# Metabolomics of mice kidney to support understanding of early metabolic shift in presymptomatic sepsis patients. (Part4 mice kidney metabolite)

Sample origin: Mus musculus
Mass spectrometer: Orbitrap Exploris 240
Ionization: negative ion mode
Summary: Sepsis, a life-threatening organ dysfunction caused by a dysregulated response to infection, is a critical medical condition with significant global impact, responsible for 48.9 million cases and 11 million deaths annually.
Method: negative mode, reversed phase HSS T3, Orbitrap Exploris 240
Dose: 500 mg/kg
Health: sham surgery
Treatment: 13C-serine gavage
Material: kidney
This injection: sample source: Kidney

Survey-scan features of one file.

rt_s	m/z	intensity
347	378.945	2.4e5
347	380.942	2.3e5
347	281.099	1.7e5
347	286.091	1.6e5
347	301.026	1.1e5
347	304.996	1.1e5
347	346.962	9.4e4
347	353.967	8.8e4
347	244.100	7.3e4
347	385.008	6.1e4
347	335.019	6.1e4
347	102.934	5.9e4
347	340.972	5.6e4
347	367.002	5.3e4
347	269.020	5.1e4
347	242.062	4.0e4
348	272.023	2.3e5
348	318.029	2.1e5
348	235.109	2.0e5
348	157.872	1.9e5
348	259.130	1.6e5
348	288.067	1.6e5
348	417.953	1.2e5
348	329.998	1.2e5
348	365.974	1.1e5
348	254.080	9.8e4
348	386.016	9.2e4
348	366.982	8.9e4
348	402.979	8.4e4
348	351.970	8.0e4
348	370.995	8.0e4
348	407.924	6.8e4
348	382.939	6.4e4
348	230.997	5.2e4
348	331.006	4.6e4
348	260.072	3.8e4
349	247.112	1.1e5
349	91.004	5.6e4
350	358.198	4.6e4
351	332.031	6.7e4
351	245.114	5.6e4
351	221.093	2.1e5
351	595.358	8.3e4
351	153.913	4.9e4
351	226.900	3.8e4
352	301.050	1.4e5
352	269.112	7.3e4
352	303.050	7.2e4
352	291.021	7.2e4
352	300.041	6.7e4
352	446.980	6.6e4
352	290.013	5.8e4
352	305.045	3.8e4
352	143.865	3.8e4
353	130.875	4.4e4
353	320.023	1.2e5
353	330.052	1.1e5
353	133.907	6.6e4
353	356.000	5.9e4
353	308.864	5.7e4
353	210.885	5.0e4
353	302.172	4.0e4
354	210.867	5.2e4
355	155.874	2.5e5
355	265.851	7.3e4
355	241.921	4.0e4
356	161.850	2.3e5
356	163.847	2.3e5
356	197.902	1.9e5
356	144.923	1.8e5
356	209.834	1.8e5
356	219.863	1.7e5
356	129.867	1.4e5
356	119.908	1.3e5
356	228.846	1.2e5
356	187.873	1.1e5
356	293.885	9.6e4
356	199.805	8.9e4
356	123.878	7.9e4
356	303.913	7.7e4
356	283.856	7.7e4
356	230.843	7.5e4
356	189.870	6.8e4
356	163.897	6.4e4
356	165.844	6.1e4
356	285.853	5.9e4
356	142.914	5.6e4
356	242.887	5.3e4
356	240.872	5.3e4
356	267.848	4.8e4
356	497.237	4.8e4
356	134.895	4.8e4
356	93.035	4.7e4
356	121.904	4.4e4
356	150.876	4.3e4
356	265.890	3.9e4
357	364.049	1.4e5
357	123.902	1.2e5
357	356.017	7.4e4
358	374.078	1.3e5
358	354.020	1.2e5
358	102.934	4.9e4
358	294.084	4.7e4
358	372.944	7.4e4
358	248.079	4.8e4
359	241.119	5.1e4
360	641.346	8.6e4
360	330.203	4.2e4
360	223.840	3.7e4
361	130.087	5.6e4
362	168.836	1.2e5
362	300.193	4.5e4
362	299.927	8.0e4
363	319.984	1.4e5
363	309.955	1.4e5
363	254.928	1.1e5
363	264.957	9.9e4
363	274.986	8.4e4
363	601.311	8.3e4
363	256.926	5.6e4
363	301.923	5.3e4
363	306.005	4.4e4
363	311.952	4.3e4
363	289.896	4.1e4
363	281.947	4.1e4
363	295.976	4.0e4
364	293.151	3.2e5
364	321.985	6.9e4
364	332.013	5.1e4
364	277.935	4.6e4
364	357.961	3.9e4
364	467.263	2.0e5
364	350.020	6.2e4
364	339.991	4.4e4
365	171.012	1.3e5
366	212.002	2.4e5
366	239.903	1.7e5
366	231.871	1.2e5
366	185.884	4.3e4
366	172.868	2.2e5
366	187.861	2.0e5
366	240.855	8.7e4
366	455.068	7.4e4
366	465.097	5.9e4
366	158.847	4.5e4
366	457.065	3.9e4
366	246.965	3.8e4
367	354.020	1.6e5
367	238.858	1.4e5
367	292.130	1.3e5
367	189.858	1.3e5
367	153.900	1.3e5
367	356.017	1.1e5
367	366.046	5.9e4
367	329.081	5.2e4
368	170.871	3.1e5
368	288.157	2.7e5
368	221.093	1.8e5
368	261.128	3.2e5
368	346.162	2.4e5
368	156.067	1.0e5
368	406.050	8.1e4
368	396.021	6.9e4
368	385.993	4.4e4
369	138.907	1.2e5
369	315.117	6.8e4
370	349.013	2.4e5
370	293.151	2.3e5
370	374.078	2.0e5
370	364.049	2.0e5
370	337.976	1.2e5
370	338.984	1.1e5
370	271.070	1.1e5
370	92.920	8.3e4
370	417.000	6.8e4
370	394.010	6.2e4
370	355.027	6.1e4
370	494.943	5.3e4
370	319.052	3.8e4
370	145.051	2.1e5
370	227.140	1.0e5
370	346.210	1.0e5
370	300.204	7.6e4
370	525.766	7.2e4
370	269.916	6.0e4
370	366.215	4.9e4
370	279.944	4.5e4
371	190.054	2.2e5
372	117.056	2.9e5
372	380.031	1.6e5
372	370.002	1.5e5
372	389.984	1.3e5
372	359.974	1.1e5
372	241.921	4.5e4
372	254.928	2.6e5
372	354.007	2.2e5
372	319.984	2.1e5
372	364.036	1.9e5
372	274.986	1.8e5
372	309.955	1.8e5
372	256.926	1.6e5
372	399.188	1.0e5
372	277.935	1.0e5
372	365.044	1.0e5
372	299.927	9.4e4
372	301.923	8.0e4
372	391.981	7.8e4
372	221.093	7.4e4
372	281.948	7.3e4
372	356.004	7.3e4
372	333.107	7.2e4
372	197.043	7.2e4
372	218.952	7.1e4
372	266.954	6.7e4
372	420.917	6.7e4
372	287.964	6.5e4
372	291.976	6.4e4
372	342.973	6.3e4
372	306.004	5.9e4
372	214.033	5.9e4
372	291.030	5.8e4
372	189.077	4.6e4
372	220.967	4.5e4
372	273.978	4.4e4
372	263.035	4.2e4
372	228.981	3.8e4
373	691.817	1.5e5
373	311.952	6.1e4
373	295.976	5.9e4
373	410.888	4.5e4
373	289.897	3.9e4
374	158.082	5.9e4
374	183.848	2.9e5
375	261.128	2.3e5
375	230.843	5.8e4
375	322.141	5.2e4
375	193.839	4.6e4
376	204.897	5.6e4
376	250.884	5.2e4
377	279.099	1.3e5
377	261.088	1.1e5
377	145.051	1.1e5
377	275.880	5.4e4
378	100.934	2.8e5
378	301.914	1.3e5
378	748.359	1.0e5
378	293.884	7.2e4
378	291.885	5.9e4
378	185.875	4.3e4
378	311.943	1.1e5
378	778.928	8.9e4
378	133.907	7.6e4
378	273.146	6.8e4
379	158.082	2.0e5
379	442.066	1.3e5
379	387.055	9.7e4
379	407.193	8.1e4
379	372.083	7.8e4
379	358.014	7.3e4
379	542.999	5.4e4
380	378.203	2.4e5
380	329.081	2.2e5
380	297.143	1.6e5
380	328.073	1.3e5
380	197.890	1.2e5
380	319.052	1.2e5
380	331.081	1.1e5
380	397.068	1.1e5
380	377.027	9.1e4
380	432.037	8.8e4
380	475.011	8.5e4
380	345.125	5.2e4
380	333.076	4.1e4
380	465.055	3.8e4
380	293.151	9.3e4
380	458.299	7.5e4
381	136.872	4.2e4
381	155.897	4.1e4
381	318.798	4.1e4
381	187.842	3.7e4
382	193.877	1.7e5
382	149.887	1.4e5
382	263.140	1.6e5
382	625.820	9.5e4
382	165.019	9.1e4
382	121.029	4.4e4
382	317.126	4.3e4
384	948.954	2.5e5
384	316.801	6.7e4
384	364.188	4.1e4
384	240.872	5.9e4
384	242.852	5.6e4
384	212.882	4.8e4
384	191.843	3.6e4
385	233.861	1.0e5
385	274.120	9.4e4
385	304.130	6.0e4
385	602.266	5.1e4
386	261.128	1.8e5
386	647.327	1.8e5
386	248.887	1.3e5
386	174.865	4.6e4
387	293.151	2.9e5
387	213.964	1.6e5
387	158.082	8.1e4
387	765.931	4.1e4
388	331.036	3.1e5
388	321.007	3.1e5
388	379.990	1.9e5
388	270.093	1.2e5
388	390.019	1.1e5
388	278.124	8.4e4
388	435.000	8.2e4
388	360.977	7.8e4
388	381.987	6.7e4
388	365.017	6.3e4
388	346.112	6.2e4
388	445.029	5.9e4
388	348.088	5.7e4
388	332.125	5.3e4
388	354.988	5.1e4
388	178.880	4.8e4
389	128.878	2.3e5
389	388.094	8.7e4
389	848.417	6.6e4
389	269.975	6.3e4
389	206.855	3.7e4
390	516.315	2.4e5
390	456.294	1.9e5
391	216.124	7.7e4
391	271.166	6.0e4
391	257.049	4.8e4
392	408.063	2.6e5
392	398.034	2.2e5
392	388.005	1.2e5
392	151.040	1.1e5
392	331.128	7.1e4
392	400.030	7.1e4
392	390.002	6.7e4
392	363.065	5.7e4
392	102.934	4.4e4
392	185.845	2.2e5
392	137.024	9.0e4
392	599.273	6.9e4
393	785.898	1.9e5
393	634.811	1.7e5
393	195.874	6.2e4
393	385.246	3.7e4
394	343.198	4.4e4
394	330.204	1.8e5
394	302.151	1.8e5
395	654.335	2.8e5
395	327.135	1.9e5
395	316.188	6.8e4
396	368.036	2.6e5
396	370.033	1.6e5
396	311.159	1.2e5
396	343.096	9.6e4
396	345.096	6.4e4
396	401.071	5.5e4
396	391.043	5.5e4
396	333.067	4.5e4
396	411.083	4.0e4
396	458.212	2.1e5
396	380.196	1.2e5
396	300.193	1.2e5
396	286.177	1.0e5
396	413.204	8.9e4
396	390.224	5.4e4
396	270.971	5.1e4
396	456.081	4.5e4
396	386.099	4.4e4
397	371.266	2.0e5
397	303.926	4.1e4
398	399.273	2.5e5
398	792.906	7.4e4
398	725.316	4.2e4
398	192.067	2.9e5
398	194.073	6.1e4
399	421.137	8.7e4
399	375.131	8.3e4
399	489.124	8.1e4
399	858.385	6.7e4
399	283.083	4.5e4
399	827.896	4.2e4
400	159.066	8.1e4
400	904.959	1.1e5
400	373.188	8.0e4
400	241.119	4.6e4
400	380.230	4.2e4
401	370.033	3.1e5
401	411.084	7.9e4
401	344.182	4.6e4
402	311.159	1.8e5
402	343.096	1.5e5
402	357.164	1.2e5
402	345.096	1.0e5
402	391.043	1.0e5
402	401.071	9.8e4
402	261.125	9.0e4
